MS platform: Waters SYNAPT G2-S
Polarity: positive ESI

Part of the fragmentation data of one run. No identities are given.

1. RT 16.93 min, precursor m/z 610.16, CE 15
73.05 (11), 115.39 (7), 147.06 (22), 193.18 (5), 207.02 (8), 209.03 (5), 221.08 (34), 221.08 (18), 238.07 (6), 251.97 (7), 265.01 (8), 266.99 (100), 267.52 (5), 267.99 (15), 267.99 (17), 281.04 (53), 282.04 (12), 326.95 (11), 327.95 (11), 355.05 (15), 355.06 (79), 355.67 (7), 356.06 (38), 356.29 (5), 357.06 (19), 359.06 (5), 396.89 (5), 398.99 (5), 400.97 (19), 402.97 (6), 415.02 (7), 475.79 (13), 489.03 (6), 491.03 (6), 492.04 (6), 610.16 (33)

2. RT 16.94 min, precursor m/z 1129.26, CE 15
73.05 (3), 147.06 (10), 149.04 (4), 207.03 (22), 221.08 (48), 222.08 (9), 222.08 (4), 223.07 (4), 266.99 (4), 266.99 (6), 272.66 (4), 281.04 (60), 282.04 (16), 283.04 (9), 295.09 (4), 295.10 (5), 341.01 (31), 342.01 (18), 343.00 (7), 355.06 (100), 356.06 (31), 357.05 (19), 358.06 (5), 369.10 (3), 400.97 (4), 415.02 (7), 415.03 (4), 416.02 (5), 429.07 (32), 430.07 (22), 431.07 (18), 458.69 (8), 503.08 (7), 1055.25 (4), 1056.25 (8), 1129.26 (52)

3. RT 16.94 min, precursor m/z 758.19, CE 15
73.05 (3), 147.06 (13), 148.06 (7), 149.04 (5), 207.02 (13), 207.03 (8), 219.13 (4), 221.08 (20), 222.08 (6), 266.99 (5), 281.04 (100), 281.15 (4), 282.03 (5), 282.04 (33), 283.04 (16), 302.20 (5), 315.19 (4), 324.98 (7), 326.95 (18), 341.01 (37), 342.00 (7), 355.06 (21), 360.01 (6), 415.02 (14), 416.02 (9), 416.03 (4), 429.07 (21), 430.07 (12), 503.09 (15), 504.09 (8), 506.08 (4), 567.02 (4), 684.60 (4), 716.40 (4), 758.17 (6), 758.19 (18)

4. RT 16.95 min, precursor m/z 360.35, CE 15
76.52 (5), 91.05 (19), 130.13 (9), 139.16 (5), 145.80 (5), 154.13 (4), 198.91 (7), 204.86 (11), 212.84 (7), 228.34 (4), 249.07 (7), 268.29 (100), 269.30 (7), 269.31 (9), 270.30 (7), 271.16 (6), 333.83 (10), 352.43 (5), 354.80 (7), 360.35 (88)

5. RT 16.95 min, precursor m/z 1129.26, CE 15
73.05 (8), 147.06 (22), 207.03 (31), 208.03 (6), 209.03 (6), 221.08 (98), 222.07 (4), 222.08 (18), 223.08 (4), 266.99 (23), 267.99 (4), 281.04 (100), 282.04 (29), 283.04 (7), 295.09 (14), 326.96 (6), 341.01 (57), 342.01 (17), 343.00 (7), 343.01 (7), 355.06 (99), 356.06 (54), 357.05 (8), 357.06 (10), 400.97 (12), 415.02 (20), 416.02 (7), 417.01 (4), 429.07 (89), 430.07 (32), 431.07 (26), 489.04 (4), 503.09 (16), 504.09 (6), 697.55 (4), 1129.26 (84)

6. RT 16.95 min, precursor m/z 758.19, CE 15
73.05 (11), 147.06 (17), 149.04 (5), 207.03 (29), 221.08 (44), 222.08 (7), 265.01 (8), 281.04 (100), 282.04 (13), 282.04 (29), 283.04 (10), 299.05 (6), 308.46 (7), 326.95 (16), 326.96 (8), 327.96 (8), 328.95 (6), 341.01 (38), 342.01 (12), 343.00 (10), 355.06 (12), 357.06 (8), 415.02 (15), 415.02 (6), 416.02 (8), 417.02 (6), 429.07 (26), 429.08 (8), 430.08 (6), 501.79 (5), 503.09 (17), 504.08 (6), 504.09 (6), 505.09 (7), 758.17 (7), 758.20 (23)

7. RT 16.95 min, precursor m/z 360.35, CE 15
91.05 (6), 91.05 (13), 92.06 (15), 119.08 (4), 123.09 (6), 138.10 (5), 168.13 (4), 182.95 (6), 199.78 (4), 199.93 (7), 204.90 (7), 215.36 (4), 220.97 (4), 236.72 (14), 256.21 (5), 268.28 (17), 268.29 (64), 268.80 (5), 269.29 (13), 270.30 (7), 312.54 (4), 319.90 (9), 335.56 (7), 360.02 (9), 360.35 (100), 360.36 (22), 360.41 (4)

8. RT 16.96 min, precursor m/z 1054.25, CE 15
73.05 (4), 147.06 (10), 207.03 (28), 221.08 (62), 222.08 (12), 223.08 (4), 225.04 (4), 266.99 (18), 267.99 (4), 276.30 (3), 281.04 (100), 282.04 (13), 282.05 (5), 283.04 (7), 295.09 (9), 326.96 (4), 341.00 (33), 342.01 (6), 343.02 (4), 355.06 (89), 356.06 (34), 357.05 (5), 357.06 (8), 358.06 (5), 369.11 (6), 415.02 (18), 416.02 (4), 417.02 (7), 429.07 (28), 430.07 (12), 503.09 (17), 504.08 (6), 601.09 (8), 1039.24 (4), 1054.25 (46), 1054.27 (19)

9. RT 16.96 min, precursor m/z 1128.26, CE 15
73.05 (10), 147.06 (10), 149.04 (5), 207.02 (21), 221.08 (58), 222.08 (11), 266.99 (17), 281.04 (70), 282.04 (13), 282.05 (4), 283.04 (14), 295.09 (10), 299.05 (3), 326.95 (4), 341.01 (49), 342.01 (19), 343.00 (4), 355.06 (100), 356.06 (30), 357.06 (15), 400.96 (5), 415.02 (4), 415.02 (6), 429.07 (67), 430.07 (19), 431.06 (4), 431.08 (7), 503.08 (9), 1128.26 (50)

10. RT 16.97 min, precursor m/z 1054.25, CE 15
73.05 (8), 147.06 (16), 207.03 (19), 221.08 (48), 222.08 (8), 266.99 (15), 281.04 (75), 282.04 (14), 283.04 (4), 295.09 (6), 326.95 (6), 341.01 (35), 342.00 (5), 342.01 (7), 343.01 (4), 355.06 (100), 356.06 (32), 357.06 (15), 400.97 (4), 415.02 (16), 417.02 (6), 429.07 (27), 430.08 (9), 431.08 (4), 503.09 (12), 504.09 (8), 1039.22 (4), 1054.24 (14), 1054.26 (15)

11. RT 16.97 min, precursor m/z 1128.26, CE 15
73.05 (6), 147.06 (12), 207.03 (24), 208.03 (6), 221.08 (54), 222.08 (7), 222.08 (4), 223.07 (6), 266.99 (9), 281.04 (52), 282.04 (8), 283.04 (7), 295.10 (11), 326.95 (3), 341.01 (35), 342.01 (10), 343.00 (5), 355.06 (100), 356.06 (24), 357.05 (13), 400.97 (5), 415.02 (11), 429.07 (63), 430.07 (15), 431.06 (7), 431.08 (6), 503.09 (13), 504.09 (4), 1111.23 (3), 1112.24 (3), 1128.26 (60)

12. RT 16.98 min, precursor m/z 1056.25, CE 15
60.50 (5), 119.78 (5), 147.06 (17), 148.06 (5), 207.03 (27), 208.03 (8), 221.08 (38), 222.08 (15), 223.07 (7), 266.99 (14), 281.04 (66), 282.04 (12), 282.04 (24), 283.04 (18), 326.95 (10), 341.01 (43), 342.01 (22), 343.00 (10), 355.06 (100), 356.06 (40), 357.06 (39), 358.06 (7), 400.97 (5), 415.02 (8), 416.02 (8), 417.02 (7), 429.07 (17), 430.07 (28), 431.07 (23), 432.07 (7), 503.08 (9), 513.14 (6), 759.97 (5), 853.69 (5), 1040.22 (5), 1056.25 (75)

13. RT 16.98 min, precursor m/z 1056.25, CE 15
147.06 (17), 207.03 (25), 208.03 (5), 221.08 (50), 222.08 (20), 223.08 (12), 266.99 (17), 267.99 (7), 268.99 (6), 281.04 (70), 282.04 (36), 283.04 (17), 284.04 (4), 295.09 (5), 326.95 (6), 341.00 (32), 342.00 (9), 342.01 (12), 343.00 (14), 355.06 (100), 356.06 (42), 357.05 (45), 371.10 (5), 400.97 (5), 415.02 (8), 416.03 (9), 429.07 (31), 430.07 (9), 430.08 (29), 431.07 (19), 504.09 (9), 504.10 (7), 505.09 (11), 619.34 (4), 1056.24 (51), 1056.26 (30)

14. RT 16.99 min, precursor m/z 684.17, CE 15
57.80 (6), 73.05 (8), 133.02 (10), 147.06 (14), 174.22 (10), 207.03 (46), 208.03 (6), 221.08 (29), 256.58 (8), 266.99 (18), 267.99 (7), 281.04 (13), 282.04 (13), 306.38 (7), 325.97 (9), 341.01 (100), 342.00 (12), 342.01 (29), 343.01 (16), 343.99 (6), 355.06 (39), 356.05 (7), 356.06 (12), 400.97 (17), 425.84 (5), 429.07 (55), 430.07 (12), 430.08 (10), 431.07 (17), 432.07 (9), 479.85 (6), 525.66 (6), 550.08 (6), 563.87 (7), 608.28 (6), 684.18 (34)

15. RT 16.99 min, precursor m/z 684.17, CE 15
73.05 (9), 147.06 (18), 186.89 (4), 207.03 (26), 208.03 (8), 221.08 (30), 222.07 (8), 223.06 (5), 225.06 (4), 232.74 (4), 266.99 (29), 281.04 (24), 283.04 (6), 295.15 (5), 324.97 (6), 324.98 (9), 341.01 (100), 342.01 (53), 343.00 (20), 344.01 (10), 355.06 (21), 356.05 (5), 356.06 (10), 357.05 (5), 357.06 (4), 361.01 (4), 384.69 (5), 400.97 (16), 401.97 (7), 429.07 (31), 430.07 (24), 431.06 (4), 431.07 (4), 464.31 (5), 498.02 (4), 684.17 (24)

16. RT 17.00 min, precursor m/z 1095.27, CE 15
61.98 (31), 65.51 (38), 99.32 (32), 103.11 (40), 124.61 (38), 136.83 (37), 140.60 (55), 146.46 (33), 161.24 (34), 206.67 (44), 268.20 (42), 275.36 (47), 354.87 (31), 370.14 (62), 397.56 (44), 447.26 (47), 460.10 (44), 536.98 (36), 599.02 (38), 609.44 (35), 791.32 (57), 800.35 (70), 870.84 (32), 882.46 (37), 950.10 (31), 960.22 (38), 978.57 (33), 982.79 (32), 1042.46 (35), 1054.24 (100), 1055.24 (73), 1056.23 (36), 1057.25 (45), 1074.69 (36), 1086.52 (34), 1095.26 (92)

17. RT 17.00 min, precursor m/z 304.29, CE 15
59.10 (26), 64.57 (18), 78.31 (12), 90.35 (21), 91.05 (51), 113.40 (13), 118.99 (12), 119.08 (12), 138.95 (18), 143.15 (17), 144.31 (14), 163.98 (13), 170.97 (12), 212.23 (46), 212.49 (15), 219.01 (16), 220.56 (12), 222.93 (16), 223.87 (24), 232.09 (14), 248.78 (46), 252.94 (13), 279.68 (22), 293.64 (12), 304.29 (100)

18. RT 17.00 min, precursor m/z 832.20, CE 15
73.05 (14), 147.06 (7), 207.03 (17), 207.03 (6), 221.08 (45), 222.08 (8), 223.07 (7), 236.21 (7), 266.99 (35), 267.99 (6), 268.00 (11), 281.04 (50), 282.04 (17), 283.04 (9), 326.96 (9), 339.03 (5), 341.01 (28), 343.01 (13), 355.06 (100), 356.06 (33), 357.06 (18), 358.05 (8), 400.97 (6), 402.97 (6), 415.01 (5), 429.07 (11), 430.08 (6), 431.07 (5), 439.99 (6), 503.09 (6), 504.09 (8), 505.08 (7), 523.32 (6), 631.64 (5), 687.24 (7), 832.20 (42)

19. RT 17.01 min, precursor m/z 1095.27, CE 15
217.84 (37), 225.39 (26), 239.78 (100), 248.57 (57), 249.22 (31), 285.77 (65), 357.61 (35), 369.10 (30), 380.57 (35), 404.56 (33), 414.09 (33), 438.46 (28), 507.69 (31), 509.38 (57), 520.96 (26), 564.80 (33), 565.26 (43), 589.99 (61), 590.61 (31), 608.72 (28), 623.17 (50), 626.20 (52), 708.21 (35), 711.65 (35), 858.90 (48), 864.10 (26), 878.28 (46), 897.04 (61), 921.11 (80), 991.51 (44), 993.83 (30), 1017.69 (63), 1031.19 (41), 1076.74 (35), 1095.25 (44), 1095.28 (44)

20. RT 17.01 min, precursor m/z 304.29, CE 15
91.05 (18), 91.22 (23), 106.10 (8), 124.60 (12), 138.95 (22), 212.23 (84), 213.23 (16), 213.24 (3), 248.98 (9), 284.98 (7), 304.29 (100)

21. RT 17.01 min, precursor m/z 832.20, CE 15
73.05 (22), 147.06 (12), 207.03 (14), 221.08 (49), 221.10 (6), 222.08 (11), 266.99 (29), 267.99 (7), 268.99 (5), 281.04 (46), 282.04 (19), 282.05 (5), 283.04 (8), 284.04 (4), 295.09 (11), 299.05 (10), 341.00 (22), 341.01 (5), 342.01 (9), 355.06 (100), 356.05 (17), 356.06 (12), 357.05 (35), 400.97 (19), 415.02 (11), 416.02 (11), 429.07 (6), 429.07 (10), 431.07 (6), 489.03 (7), 503.09 (13), 504.09 (5), 535.45 (4), 717.35 (6), 766.11 (6), 832.21 (24)

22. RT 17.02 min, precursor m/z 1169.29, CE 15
64.17 (16), 97.92 (16), 140.43 (18), 178.92 (17), 218.48 (28), 291.47 (20), 320.03 (15), 328.64 (19), 343.74 (25), 344.95 (25), 464.60 (18), 551.65 (17), 555.76 (24), 601.98 (19), 674.18 (17), 866.24 (25), 884.20 (22), 943.65 (19), 982.25 (16), 984.24 (19), 1052.43 (16), 1054.24 (34), 1055.24 (25), 1056.25 (65), 1058.24 (33), 1091.34 (16), 1095.27 (30), 1097.26 (28), 1128.26 (82), 1129.26 (96), 1130.25 (100), 1130.27 (32), 1131.27 (19), 1131.28 (25), 1133.28 (17), 1169.28 (77)

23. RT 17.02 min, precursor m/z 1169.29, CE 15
120.99 (50), 159.05 (54), 167.22 (62), 176.04 (92), 336.22 (57), 342.65 (47), 344.96 (65), 365.25 (34), 376.65 (42), 461.29 (96), 478.51 (59), 487.13 (40), 502.48 (44), 509.01 (62), 520.63 (93), 550.62 (42), 572.21 (46), 582.73 (62), 595.45 (77), 681.81 (36), 691.77 (35), 725.08 (38), 726.57 (57), 731.32 (70), 757.88 (55), 760.40 (54), 809.16 (40), 819.71 (61), 821.76 (53), 877.62 (38), 948.40 (65), 969.98 (42), 1048.39 (59), 1061.75 (43), 1169.28 (100), 1169.31 (44)

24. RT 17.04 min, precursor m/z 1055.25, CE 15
73.05 (7), 147.06 (14), 207.03 (14), 208.03 (4), 221.08 (45), 222.08 (12), 225.03 (4), 266.99 (5), 268.99 (4), 281.04 (72), 282.04 (17), 282.05 (4), 283.04 (7), 284.04 (6), 295.10 (6), 326.95 (4), 334.46 (6), 341.01 (40), 342.00 (4), 342.01 (11), 343.00 (5), 343.01 (4), 355.06 (100), 356.06 (34), 357.06 (26), 415.02 (4), 415.03 (10), 416.02 (6), 429.07 (22), 430.07 (20), 503.08 (4), 504.09 (5), 550.93 (4), 719.16 (5), 1055.24 (21), 1055.25 (29)

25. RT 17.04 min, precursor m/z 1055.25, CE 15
73.05 (12), 147.06 (13), 207.03 (29), 208.03 (5), 209.02 (6), 221.08 (44), 221.08 (9), 222.08 (9), 223.08 (5), 266.99 (21), 267.99 (4), 281.04 (86), 282.04 (34), 283.03 (5), 283.04 (14), 284.04 (4), 295.09 (11), 326.95 (8), 341.00 (25), 342.00 (7), 343.00 (8), 355.06 (100), 356.05 (9), 356.06 (22), 357.05 (23), 358.06 (4), 400.97 (4), 415.02 (9), 416.02 (4), 429.07 (26), 430.07 (8), 431.07 (7), 503.09 (10), 505.08 (5), 578.10 (6), 1055.25 (48)

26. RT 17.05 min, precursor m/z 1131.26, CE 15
207.02 (10), 207.03 (19), 208.03 (11), 221.08 (70), 222.08 (19), 223.08 (12), 266.99 (11), 281.04 (88), 282.04 (14), 282.04 (16), 283.04 (19), 295.09 (9), 341.01 (43), 342.00 (24), 343.00 (31), 355.06 (72), 356.06 (53), 357.05 (58), 400.97 (8), 415.02 (8), 429.07 (25), 429.07 (18), 430.07 (31), 431.07 (35), 432.08 (12), 503.09 (17), 505.09 (8), 577.61 (8), 716.11 (12), 851.51 (7), 885.03 (8), 1057.24 (9), 1111.86 (7), 1128.26 (8), 1129.26 (23), 1131.27 (100)

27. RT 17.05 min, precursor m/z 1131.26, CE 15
73.05 (13), 147.06 (11), 207.03 (34), 209.02 (6), 221.08 (45), 222.08 (12), 222.08 (10), 223.08 (22), 266.99 (10), 267.99 (7), 268.99 (7), 281.04 (60), 282.04 (30), 283.04 (18), 284.04 (6), 296.09 (6), 325.97 (6), 341.01 (44), 342.01 (15), 343.00 (15), 355.06 (72), 356.06 (34), 357.05 (7), 357.06 (42), 358.05 (17), 359.05 (5), 416.02 (7), 417.02 (7), 418.02 (5), 429.07 (55), 430.07 (39), 431.07 (34), 432.08 (9), 505.08 (13), 1114.24 (6), 1131.26 (100)

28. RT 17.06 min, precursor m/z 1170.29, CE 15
54.19 (19), 66.05 (18), 74.95 (21), 127.70 (21), 128.18 (23), 163.79 (28), 225.10 (20), 250.62 (32), 288.03 (26), 339.87 (20), 359.58 (29), 371.15 (20), 374.48 (19), 626.25 (20), 699.49 (20), 800.59 (20), 861.62 (26), 946.31 (22), 975.67 (18), 1018.19 (18), 1038.96 (24), 1054.26 (46), 1055.23 (19), 1055.26 (69), 1056.24 (30), 1087.10 (21), 1095.28 (29), 1096.28 (56), 1098.29 (18), 1128.26 (91), 1129.26 (84), 1130.27 (59), 1131.26 (100), 1131.29 (18), 1133.26 (51), 1170.28 (81)

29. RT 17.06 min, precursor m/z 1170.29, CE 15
78.69 (21), 84.22 (12), 220.89 (19), 385.72 (24), 413.69 (15), 417.44 (19), 436.59 (15), 454.22 (16), 516.66 (21), 537.12 (13), 593.95 (19), 604.87 (32), 625.27 (13), 699.33 (36), 705.34 (17), 745.15 (18), 747.13 (22), 779.43 (26), 790.76 (48), 865.75 (21), 871.26 (18), 895.13 (15), 909.59 (19), 913.27 (25), 921.08 (23), 927.01 (21), 949.82 (13), 954.33 (23), 962.06 (21), 985.74 (20), 986.09 (26), 998.32 (17), 1007.57 (18), 1029.81 (17), 1067.28 (16), 1170.28 (100)

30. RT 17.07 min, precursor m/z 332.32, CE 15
51.18 (3), 60.50 (3), 73.80 (3), 91.05 (19), 96.57 (4), 120.94 (5), 122.96 (3), 126.48 (4), 127.02 (2), 133.78 (4), 138.95 (9), 145.88 (3), 147.56 (2), 156.96 (4), 162.98 (3), 164.96 (2), 170.30 (3), 172.44 (3), 190.98 (4), 201.00 (3), 208.27 (4), 218.48 (3), 219.00 (4), 235.50 (3), 240.26 (78), 241.27 (16), 248.27 (3), 251.32 (6), 254.39 (3), 273.47 (4), 326.33 (4), 332.32 (100)

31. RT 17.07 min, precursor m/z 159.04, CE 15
76.07 (53), 78.98 (100), 97.01 (18), 125.42 (17), 129.04 (27), 133.01 (34)

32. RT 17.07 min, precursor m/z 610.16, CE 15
73.05 (31), 147.06 (18), 207.03 (7), 221.08 (41), 222.07 (7), 253.11 (5), 265.01 (6), 266.99 (64), 267.99 (19), 268.99 (9), 269.00 (7), 281.04 (49), 282.04 (9), 283.04 (5), 287.00 (5), 311.87 (6), 326.96 (8), 327.95 (5), 327.95 (15), 341.00 (5), 355.06 (100), 356.06 (47), 357.05 (27), 358.06 (7), 400.96 (5), 400.98 (7), 401.97 (5), 402.98 (5), 404.63 (7), 415.80 (6), 416.02 (6), 459.41 (8), 513.50 (5), 519.99 (5), 564.05 (8), 577.10 (6)

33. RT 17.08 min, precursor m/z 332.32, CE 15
78.98 (2), 91.05 (22), 92.06 (4), 100.65 (1), 138.95 (4), 139.95 (2), 144.14 (2), 148.97 (2), 156.95 (2), 156.96 (3), 182.99 (2), 190.98 (4), 200.99 (1), 202.98 (3), 219.01 (3), 233.88 (3), 235.04 (2), 240.26 (48), 241.26 (4), 241.27 (4), 242.27 (3), 246.04 (2), 247.00 (2), 250.99 (2), 280.66 (2), 332.32 (100)

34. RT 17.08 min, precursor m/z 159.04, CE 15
62.99 (100), 131.28 (65)

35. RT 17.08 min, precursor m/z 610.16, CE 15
73.05 (10), 75.04 (4), 120.65 (4), 147.06 (6), 149.04 (6), 149.06 (5), 207.03 (5), 221.08 (61), 222.08 (9), 230.66 (4), 265.01 (8), 265.28 (4), 266.02 (5), 266.99 (73), 267.99 (13), 267.99 (11), 268.00 (4), 268.99 (8), 269.97 (4), 281.04 (63), 282.04 (14), 283.04 (5), 326.95 (14), 339.03 (4), 355.06 (100), 356.06 (59), 357.05 (50), 371.09 (6), 385.94 (4), 400.96 (5), 400.97 (26), 415.02 (5), 456.57 (4), 582.52 (6), 610.08 (6), 610.15 (19)

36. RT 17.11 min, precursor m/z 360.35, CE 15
53.74 (8), 61.30 (7), 62.20 (8), 65.38 (8), 87.71 (12), 91.21 (9), 112.20 (8), 116.43 (7), 118.23 (10), 120.04 (7), 127.22 (13), 136.06 (14), 139.87 (7), 142.95 (9), 146.93 (7), 157.43 (9), 186.71 (10), 194.85 (13), 247.62 (8), 253.26 (10), 261.07 (8), 266.23 (12), 268.29 (49), 272.57 (8), 274.40 (7), 275.12 (15), 282.80 (7), 293.87 (9), 295.43 (7), 321.27 (11), 335.83 (7), 346.97 (10), 354.37 (8), 356.88 (8), 360.17 (8), 360.35 (100)

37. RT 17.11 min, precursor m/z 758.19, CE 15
73.05 (7), 104.03 (4), 132.03 (4), 135.28 (4), 147.06 (31), 149.04 (4), 204.18 (4), 207.03 (26), 221.08 (32), 266.99 (10), 281.04 (100), 282.04 (34), 283.04 (14), 324.98 (11), 326.95 (11), 327.95 (8), 328.95 (7), 341.01 (29), 342.01 (6), 343.00 (4), 343.00 (15), 355.06 (12), 355.07 (6), 356.06 (9), 357.05 (6), 415.02 (15), 417.01 (6), 429.07 (16), 430.07 (7), 431.07 (8), 503.08 (21), 503.09 (10), 504.09 (6), 604.20 (5), 663.85 (4), 758.19 (31)

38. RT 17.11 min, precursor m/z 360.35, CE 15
58.07 (11), 59.81 (6), 91.05 (25), 118.24 (10), 158.97 (5), 182.95 (4), 220.89 (6), 244.12 (9), 262.21 (5), 263.43 (5), 268.29 (71), 269.30 (9), 279.13 (10), 294.50 (7), 360.35 (100)

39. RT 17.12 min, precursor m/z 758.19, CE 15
73.05 (9), 147.06 (19), 148.06 (4), 149.04 (8), 207.02 (5), 207.03 (15), 208.03 (4), 221.08 (22), 222.08 (7), 225.04 (8), 266.99 (9), 281.04 (100), 282.04 (27), 283.03 (5), 283.04 (7), 299.05 (5), 300.05 (4), 326.96 (32), 327.95 (7), 341.01 (74), 342.00 (5), 342.01 (21), 343.00 (11), 355.06 (10), 356.05 (6), 356.06 (8), 359.03 (4), 415.02 (16), 416.02 (9), 429.07 (5), 429.07 (14), 430.07 (12), 474.98 (4), 503.09 (18), 619.16 (4), 758.18 (36)

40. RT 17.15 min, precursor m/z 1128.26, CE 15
147.06 (13), 149.04 (4), 207.03 (27), 208.03 (3), 221.08 (49), 222.07 (3), 222.08 (7), 222.09 (4), 223.08 (7), 266.99 (9), 281.04 (61), 282.04 (14), 295.09 (6), 296.09 (5), 299.05 (4), 341.01 (46), 342.01 (16), 343.01 (4), 355.06 (100), 356.06 (22), 356.06 (13), 357.05 (12), 357.06 (7), 369.10 (4), 400.97 (8), 415.02 (13), 415.03 (4), 429.07 (68), 430.07 (23), 431.07 (10), 503.09 (11), 503.10 (3), 504.09 (5), 577.10 (4), 1128.26 (48)
